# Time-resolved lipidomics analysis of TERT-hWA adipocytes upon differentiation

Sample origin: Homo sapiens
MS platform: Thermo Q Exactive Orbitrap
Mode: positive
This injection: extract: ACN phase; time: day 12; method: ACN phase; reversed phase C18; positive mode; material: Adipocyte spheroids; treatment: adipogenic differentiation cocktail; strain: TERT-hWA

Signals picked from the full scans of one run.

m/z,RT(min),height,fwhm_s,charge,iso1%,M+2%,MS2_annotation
839.511,9.91,2.1e5,24,1,54,-,
740.044,9.91,2.0e5,19,2,68,-,
754.535,9.96,1.5e7,24,1,45,11,
755.037,9.96,1.3e6,19,1,16,11,
732.500,9.96,6.0e5,24,1,41,-,
890.509,9.96,5.0e5,22,1,53,12,
728.521,9.96,4.6e5,27,1,50,-,
732.641,9.96,2.8e5,22,1,46,-,
788.523,9.96,2.1e5,19,2,67,-,
716.523,10.00,3.3e6,16,1,42,11,PE 34:2; C39H74NO8P [M+H]+
770.509,10.00,9.7e5,22,1,41,14,
738.503,10.00,4.6e5,16,1,42,-,C39H74NNaO8P+
812.493,10.00,3.3e5,24,1,46,38,
690.507,10.09,1.5e7,16,1,41,9,
740.522,10.09,2.6e6,16,1,52,14,C41H75NO8P+
712.489,10.09,2.0e6,16,1,41,8,
766.538,10.09,8.9e5,16,1,62,25,C43H77NO8P+
734.472,10.09,6.7e5,16,1,42,-,
762.501,10.09,3.3e5,14,1,52,-,
802.458,10.09,2.7e5,16,1,37,-,
906.606,10.09,2.2e5,11,1,40,-,
509.505,10.37,5.6e5,19,1,29,-,C32H65N2O2+
554.562,10.37,2.5e5,16,1,30,-,
531.487,10.37,2.2e5,16,1,38,-,
748.528,10.37,1.9e5,16,1,52,-,
784.584,10.41,1.1e6,71,1,46,-,
765.065,10.46,3.1e5,19,2,77,-,
810.088,10.46,2.3e5,16,-,-,-,
753.614,10.50,1.4e8,25,1,45,11,
775.595,10.50,1.6e7,22,1,44,10,
776.097,10.50,1.4e6,19,1,16,-,
791.567,10.50,8.1e5,22,1,42,16,
764.603,10.50,7.7e5,19,2,97,-,
833.552,10.50,3.5e5,22,1,53,38,
772.584,10.50,3.0e5,30,1,66,-,
1151.897,10.50,2.2e5,13,2,90,-,
752.608,10.55,8.5e6,25,-,-,-,
843.583,10.55,3.2e6,22,1,46,13,
753.543,10.55,9.6e5,25,-,-,-,
774.588,10.55,9.4e5,22,-,-,-,
753.685,10.55,9.3e5,25,1,41,10,
911.570,10.55,5.8e5,22,1,46,13,
742.575,10.55,4.1e5,38,1,46,-,PC O-34:3; C42H80NO7P [M+H]+
753.523,10.55,3.4e5,22,-,-,-,
751.601,10.55,2.9e5,22,-,-,-,
979.558,10.55,2.3e5,25,1,64,-,
842.577,10.55,2.3e5,16,-,-,-,
860.570,10.55,2.0e5,22,1,52,-,
775.094,10.55,1.9e5,16,-,-,-,
746.570,10.59,9.2e5,27,1,46,13,C41H80NO8P [M+H]+
753.670,10.59,5.8e5,25,1,48,-,
720.554,10.59,2.0e5,46,1,53,-,
716.559,10.64,1.3e6,27,1,41,-,PC O-32:2; C40H78NO7P [M+H]+
700.528,10.68,2.1e6,19,1,43,13,C39H75NO7P+
711.567,10.68,1.9e6,16,1,41,10,
750.544,10.68,6.6e5,11,-,-,-,C43H77NO7P+
722.510,10.68,3.3e5,14,-,-,-,C39H74NNaO7P+
587.465,10.73,3.9e5,11,-,-,-,
790.559,10.73,3.3e5,22,-,-,-,
582.510,10.73,2.6e5,11,1,37,-,
746.512,10.73,2.1e5,13,-,-,-,
674.513,10.78,5.8e6,13,1,42,10,
724.529,10.78,1.5e6,16,1,44,-,C41H75NO7P+
718.476,10.78,2.9e5,16,1,45,-,
708.512,10.82,3.4e7,14,1,49,12,
663.454,10.82,3.3e7,14,1,44,11,Tris(2;4-di-tert-butylphenyl)phosphate; C42H63O4P [M+H]+
680.481,10.82,3.2e7,14,1,46,11,
685.436,10.82,1.5e7,14,1,47,12,
764.574,10.82,6.5e6,14,1,52,16,
750.560,10.82,2.3e6,14,1,57,16,
736.543,10.82,1.6e6,14,1,54,15,
723.509,10.82,1.2e6,14,-,-,-,
694.496,10.82,1.1e6,14,1,44,72,
726.463,10.82,1.1e6,14,1,46,12,
744.591,10.82,4.7e5,35,1,45,-,
778.590,10.82,4.6e5,11,1,48,-,
722.530,10.82,3.9e5,11,-,-,-,
796.564,10.82,2.5e5,13,1,53,-,
784.530,10.82,2.3e5,16,1,78,-,
701.410,10.86,3.3e6,16,1,45,14,
610.185,10.91,1.1e7,14,1,57,39,
810.601,10.91,4.6e5,59,1,52,-,PC 38:4; C46H84NO8P [M+H]+
718.575,11.00,1.1e6,30,1,44,11,PC O-32:1; C40H80NO7P [M+H]+
768.554,11.00,4.0e5,14,1,42,-,
742.539,11.13,2.2e5,16,-,-,-,
786.601,11.22,5.6e6,29,1,48,14,C44H85NO8P+
550.218,11.22,2.2e5,13,1,49,-,
808.583,11.27,4.9e5,32,1,47,-,
537.395,11.27,3.2e5,16,1,39,-,
731.469,11.27,3.2e5,13,1,53,-,
532.440,11.27,1.9e5,16,1,34,-,
744.555,11.31,8.9e5,19,1,48,-,
760.586,11.36,2.8e7,29,1,48,12,C42H82NO8P [M+H]+
782.568,11.40,2.7e6,27,1,45,-,C42H82NNaO8P+
850.555,11.40,5.4e5,27,1,47,14,
760.514,11.40,1.9e5,29,1,46,-,
718.540,11.45,4.0e6,19,1,44,10,C39H77NO8P+
734.570,11.45,2.9e6,32,1,43,11,
740.522,11.45,6.0e5,19,1,44,-,
762.502,11.45,2.7e5,19,1,38,-,
756.553,11.45,2.7e5,27,1,47,-,
731.607,11.45,2.3e5,27,1,44,-,
836.617,11.45,1.9e5,29,1,62,-,
688.528,11.49,1.9e5,19,1,52,-,
768.555,11.54,1.1e6,16,1,50,15,
752.561,11.71,2.8e5,16,-,-,-,
452.323,11.80,4.2e5,1905,-,-,-,C22H46NO8+
726.545,11.80,3.3e5,16,1,44,-,
582.594,11.89,5.0e6,16,1,40,8,
638.657,11.89,7.5e5,16,1,46,11,
610.626,11.89,1.8e5,16,1,36,-,
537.536,11.94,1.3e7,16,1,39,7,
559.518,11.94,6.7e6,16,1,38,7,
575.492,11.94,5.6e5,16,1,37,-,
624.641,11.94,2.8e5,16,1,43,-,
568.579,11.94,2.0e5,16,1,36,-,
684.204,12.03,1.6e7,16,1,66,52,
728.560,12.03,5.7e5,21,1,46,13,C41H79NO7P+
812.617,12.07,2.1e5,46,1,53,-,
702.544,12.21,2.0e6,19,1,42,10,C39H77NO7P+
744.591,12.21,5.7e5,37,1,46,-,
589.481,12.21,4.3e5,16,1,38,-,
752.560,12.21,3.8e5,19,1,55,-,C43H79NO7P+
724.527,12.21,3.3e5,19,1,43,-,C39H76NO7P [M+Na]+
584.526,12.21,2.1e5,13,1,40,-,
746.509,12.21,1.9e5,19,1,42,-,
774.601,12.21,1.8e5,46,-,-,-,
679.432,12.25,1.8e5,11,1,54,-,
744.171,12.34,4.0e5,19,1,67,54,
624.237,12.56,3.9e6,16,1,60,41,
746.607,12.56,4.3e5,43,1,44,13,
746.570,12.93,3.6e5,16,1,43,-,
811.670,12.93,3.0e5,43,1,50,16,SM 42:3;O2; C47H91N2O6P [M+H]+
789.621,12.97,7.1e5,40,1,27,-,
576.536,13.11,4.9e6,19,1,42,9,
553.460,13.11,2.1e6,19,1,37,8,
788.617,13.11,1.4e6,40,-,-,-,PC 36:1; C44H86NO8P [M+H]+
475.415,13.11,5.6e5,19,1,34,-,
548.505,13.15,1.6e7,16,1,39,8,C35H66NO3+
569.434,13.15,6.3e6,19,1,37,9,
562.520,13.15,2.9e5,19,1,37,-,
531.478,13.15,2.4e5,19,1,47,-,
758.223,13.24,9.0e6,13,1,73,58,
565.568,13.51,6.3e6,19,1,40,8,C36H73N2O2+
587.549,13.51,3.8e6,19,1,40,8,
610.625,13.51,2.2e6,19,1,41,9,
666.688,13.51,3.9e5,19,1,47,-,
603.523,13.51,3.2e5,19,1,40,-,
643.528,13.51,2.3e5,19,1,49,-,
638.573,13.51,1.9e5,19,1,42,-,
818.190,13.60,2.1e5,19,1,73,64,
730.575,13.64,2.9e5,21,1,54,-,
617.512,13.64,2.2e5,16,1,37,-,
726.287,13.82,1.9e5,16,1,71,57,
698.256,13.86,6.8e6,16,1,69,51,
813.685,14.13,1.0e6,51,1,55,15,SM 42:2;O2; C47H93N2O6P [M+H]+
654.568,14.17,2.0e5,16,1,42,-,
832.241,14.40,2.3e6,16,1,80,69,
429.241,14.40,6.4e5,946,-,-,-,
647.459,14.44,3.9e6,16,1,46,11,
787.670,14.58,2.5e5,48,1,49,-,
772.275,14.98,2.9e6,16,1,71,57,
593.599,15.07,1.2e6,21,1,41,8,
615.581,15.07,7.0e5,21,1,43,9,
638.657,15.07,3.4e5,21,1,49,-,
906.260,15.38,5.6e5,13,1,91,77,
846.294,16.04,5.4e5,16,1,79,71,
815.701,16.18,3.1e5,56,1,57,18,SM 42:1;O2; C47H95N2O6P [M+H]+
980.280,16.31,2.1e5,11,1,82,73,
825.695,19.55,2.1e5,16,1,52,-,
634.877,19.64,4.4e5,901,-,-,-,
351.100,19.69,2.8e5,938,-,-,-,
770.852,20.09,2.0e5,887,-,-,-,
760.823,20.13,2.0e5,895,-,-,-,
566.890,20.53,6.3e5,946,-,-,-,
900.803,20.57,1.8e5,19,1,67,-,
624.848,20.62,3.4e5,914,-,-,-,
702.864,20.62,3.3e5,890,-,-,-,
692.836,20.62,2.7e5,903,1,18,-,
848.771,20.62,2.5e5,19,1,54,-,
853.727,20.62,1.8e5,35,1,66,-,
879.742,20.75,2.7e5,19,1,50,-,
874.786,20.75,2.5e5,19,1,65,-,
498.902,21.06,9.5e5,954,-,-,-,
430.914,21.24,1.4e6,959,-,-,-,
902.818,21.50,2.9e5,21,1,54,20,TG 54:3; C57H104O6 [M+NH4]+
907.773,21.50,2.7e5,21,1,57,-,
556.861,21.55,4.2e5,957,-,-,-,
876.802,21.64,2.9e5,19,1,61,21,TG 52:2; C55H102O6 [M+NH4]+
881.758,21.64,2.5e5,21,1,60,-,
359.241,22.21,2.0e5,846,-,-,-,
317.115,22.34,2.0e5,890,-,-,-,
314.269,24.95,1.8e5,1026,-,-,-,
764.575,26.85,1.9e5,582,-,-,-,
354.286,26.90,4.0e5,826,-,-,-,
319.225,26.90,1.8e5,978,-,-,-,
548.505,26.99,3.6e6,499,1,40,-,C35H66NO3+
475.415,26.99,1.8e5,393,-,-,-,
391.285,27.16,8.7e6,789,-,-,-,
363.253,27.16,2.0e5,648,-,-,-,
562.366,27.16,1.9e5,741,-,-,-,
308.280,27.21,3.5e5,1299,-,-,-,C16H38NO4+
369.125,27.30,7.2e5,773,-,-,-,C21H22O4P+
331.203,27.30,2.6e5,627,-,-,-,
251.000,27.34,2.2e5,674,-,-,-,
419.316,27.38,6.1e5,672,1,28,-,C26H43O4+
361.222,27.43,3.9e5,704,1,18,-,Tributyl citrate; C18H32O7 [M+H]+
550.511,27.43,2.9e5,489,-,-,-,
313.193,27.47,5.6e5,791,-,-,-,
267.172,27.47,3.9e5,1222,-,-,-,
378.249,27.47,3.7e5,773,-,-,-,
328.082,27.60,2.6e5,643,-,-,-,
271.146,27.69,4.2e5,643,-,-,-,
289.274,27.69,2.6e5,839,-,-,-,
392.288,27.74,2.4e6,789,-,-,-,
284.961,27.74,1.5e6,494,-,-,-,C6H12Cl3O4P [M+H]+
286.959,27.74,1.4e6,494,1,8,-,
327.078,27.74,1.2e6,823,-,-,-,
545.340,27.74,3.8e5,603,-,-,-,
272.186,27.74,2.3e5,872,-,-,-,
314.147,27.78,6.8e5,797,-,-,-,
492.406,27.78,5.1e5,661,-,-,-,C30H54NO4+
327.008,27.83,2.8e6,872,-,-,-,
468.390,27.83,3.4e5,1151,-,-,-,
313.144,27.92,3.2e6,855,-,-,-,C19H20O4 [M+H]+
255.159,27.92,3.1e5,674,-,-,-,
255.232,27.92,1.9e5,743,-,-,-,
329.005,27.96,2.8e6,861,-,-,-,
478.390,27.96,2.9e5,672,-,-,-,
262.913,27.96,2.0e5,345,-,-,-,
269.248,27.96,1.8e5,858,-,-,-,
371.316,28.05,7.5e5,839,1,26,-,C22H43O4+
294.155,28.14,2.1e5,786,-,-,-,
403.233,28.14,1.8e5,759,-,-,-,
277.129,28.23,5.6e5,919,1,16,-,C12H21O7+
259.191,28.23,5.3e5,855,-,-,-,
330.009,28.23,2.9e5,791,-,-,-,
264.254,28.23,2.4e5,1021,-,-,-,
393.290,28.36,2.2e5,263,-,-,-,
279.159,28.41,7.2e6,839,-,-,-,C16H23O4+
331.002,28.41,8.9e5,872,-,-,-,
363.172,28.41,2.0e5,775,1,26,-,
540.448,28.45,2.2e5,1154,-,-,-,
330.900,28.45,1.9e5,374,-,-,-,
251.047,28.63,4.3e5,872,-,-,-,
297.243,28.81,3.0e5,975,-,-,-,
280.163,28.98,1.3e6,810,-,-,-,
251.186,28.98,6.5e5,1248,-,-,-,C12H27O5+
399.230,29.12,3.0e5,821,-,-,-,
291.253,29.12,2.2e5,1045,-,-,-,
556.443,29.16,2.3e5,965,-,-,-,
287.222,29.56,4.4e5,608,1,20,-,
318.191,29.60,2.2e5,861,-,-,-,
328.012,29.69,3.1e5,733,-,-,-,
265.217,29.78,1.9e5,807,-,-,-,
304.249,30.04,7.6e5,680,-,-,-,
288.956,30.04,4.7e5,481,-,-,-,
275.258,30.31,2.9e5,925,-,-,-,
342.869,30.53,2.0e5,1101,-,-,-,
269.136,30.58,2.2e5,807,-,-,-,
398.888,30.58,1.8e5,430,-,-,-,
425.215,30.62,2.1e5,1238,-,-,-,
415.273,30.66,1.8e5,1227,-,-,-,
273.185,30.80,3.5e5,797,-,-,-,
271.116,30.84,2.0e5,762,-,-,-,
410.857,30.89,2.7e5,1219,-,-,-,
478.845,30.89,2.1e5,1262,-,-,-,
283.263,31.20,4.6e5,1372,-,-,-,C18H35O2+
267.196,31.33,3.0e5,957,-,-,-,
330.220,31.42,2.6e5,1305,-,-,-,
383.205,31.81,7.3e5,1243,-,-,-,
414.270,31.86,1.2e6,1240,-,-,-,
309.204,31.90,2.6e5,799,-,-,-,
350.987,31.90,2.4e5,847,-,-,-,
267.121,31.95,2.0e5,823,-,-,-,
327.142,31.95,1.9e5,704,-,-,-,
301.141,32.03,2.4e6,1063,-,-,-,
394.353,32.03,5.3e5,1254,-,-,-,C21H48NO5+
393.298,32.03,3.7e5,303,-,-,-,
441.298,32.03,3.3e5,1238,-,-,-,C26H42NaO4+
614.485,32.03,2.3e5,989,-,-,-,
512.417,32.12,2.9e5,1042,-,-,-,C26H58NO8+
311.147,32.17,2.0e5,879,-,-,-,
302.145,32.26,4.5e5,1007,-,-,-,
284.910,32.26,3.2e5,1262,-,-,-,
348.990,32.26,2.4e5,871,-,-,-,
335.126,32.30,1.2e6,1146,1,21,-,
413.267,32.34,4.4e6,1243,-,-,-,
553.460,32.34,8.2e5,483,1,38,9,
546.832,32.34,1.8e5,268,-,-,-,
340.929,32.52,4.9e5,433,-,-,-,
420.885,32.57,9.5e5,223,-,-,-,
352.898,32.57,8.6e5,1270,-,-,-,
488.873,32.57,7.9e5,175,-,-,-,
408.917,32.57,4.0e5,252,1,17,-,
272.942,32.57,3.9e5,452,-,-,-,
476.904,32.57,3.5e5,225,1,21,-,
447.905,32.57,3.4e5,188,-,-,-,
379.917,32.57,3.3e5,249,-,-,-,
326.379,32.57,3.2e5,497,1,23,-,
422.882,32.57,3.0e5,225,-,-,-,
544.892,32.57,3.0e5,133,1,20,-,
515.892,32.57,2.8e5,149,-,-,-,
354.895,32.57,2.7e5,276,-,-,-,
311.929,32.57,2.6e5,268,-,-,-,
583.880,32.57,2.1e5,98,-,-,-,
558.858,32.57,1.9e5,164,-,-,-,
273.168,32.61,7.2e5,303,1,14,-,
556.861,32.61,6.3e5,151,-,-,-,
624.848,32.61,5.8e5,106,-,-,-,
299.110,32.61,5.6e5,284,1,11,-,
692.835,32.61,5.1e5,19,-,-,-,
255.059,32.61,4.6e5,1069,-,-,-,
760.823,32.61,3.8e5,24,-,-,-,
765.837,32.61,3.1e5,11,-,-,-,
697.850,32.61,3.0e5,11,-,-,-,
828.810,32.61,3.0e5,13,-,-,-,
490.870,32.61,2.8e5,157,-,-,-,
901.812,32.61,2.8e5,8,-,-,-,
731.844,32.61,2.6e5,13,1,39,-,
799.831,32.61,2.6e5,8,1,41,-,
867.818,32.61,2.6e5,8,-,-,-,
612.879,32.61,2.5e5,48,-,-,-,
833.825,32.61,2.4e5,11,1,47,-,
896.798,32.61,2.3e5,13,-,-,-,
269.210,32.61,2.1e5,1095,-,-,-,
663.856,32.61,2.0e5,8,-,-,-,
1003.793,32.61,1.9e5,8,-,-,-,
651.867,32.61,1.9e5,29,-,-,-,
362.927,32.65,1.7e7,11,1,5,2,
430.914,32.65,1.6e7,11,1,6,2,
498.902,32.65,1.2e7,11,1,8,3,
566.889,32.65,8.3e6,11,1,8,4,
294.939,32.65,8.2e6,11,1,4,-,
634.877,32.65,6.6e6,11,1,10,4,
702.864,32.65,5.8e6,11,1,12,-,
770.852,32.65,4.2e6,11,1,14,-,
838.839,32.65,3.8e6,11,1,12,-,
906.826,32.65,2.3e6,11,1,15,-,
974.814,32.65,2.0e6,11,-,-,-,
736.858,32.65,1.3e6,11,-,-,-,
804.845,32.65,1.3e6,11,-,-,-,
1042.802,32.65,1.2e6,11,-,-,-,
872.833,32.65,1.1e6,11,-,-,-,
668.870,32.65,1.0e6,11,-,-,-,
1110.789,32.65,8.4e5,11,-,-,-,
446.888,32.65,7.5e5,13,-,-,-,
940.820,32.65,7.1e5,11,-,-,-,
300.896,32.65,7.1e5,11,-,-,-,
378.901,32.65,7.0e5,13,-,-,-,
1178.777,32.65,6.3e5,11,1,19,-,
514.876,32.65,5.0e5,13,-,-,-,
600.883,32.65,4.6e5,11,-,-,-,
310.913,32.65,4.4e5,11,-,-,-,
324.217,32.65,4.0e5,19,1,24,-,
582.863,32.65,4.0e5,13,-,-,-,
737.359,32.65,3.1e5,11,-,-,-,
650.851,32.65,2.7e5,11,-,-,-,
718.838,32.65,2.6e5,11,-,-,-,
744.845,32.65,2.6e5,11,-,-,-,
914.814,32.65,2.5e5,11,-,-,-,
812.832,32.65,2.5e5,11,-,-,-,
778.839,32.65,2.4e5,11,2,52,-,
1144.784,32.65,2.3e5,8,-,-,-,
880.820,32.65,2.1e5,11,-,-,-,
841.816,32.65,2.1e5,13,-,-,-,
846.826,32.65,2.0e5,11,-,-,-,
786.826,32.65,2.0e5,13,-,-,-,
1016.795,32.65,1.9e5,11,-,-,-,
710.851,32.65,1.8e5,11,-,-,-,
368.883,32.70,6.4e5,11,-,-,-,
436.871,32.70,5.5e5,11,-,-,-,
504.859,32.70,4.2e5,11,-,-,-,
572.847,32.70,3.4e5,24,-,-,-,
640.834,32.70,2.9e5,22,-,-,-,
351.100,32.70,2.9e5,56,1,20,-,
776.807,32.70,2.5e5,16,-,-,-,
708.821,32.70,2.4e5,22,-,-,-,
807.822,32.70,2.1e5,13,-,-,-,
271.033,32.74,2.0e5,30,-,-,-,
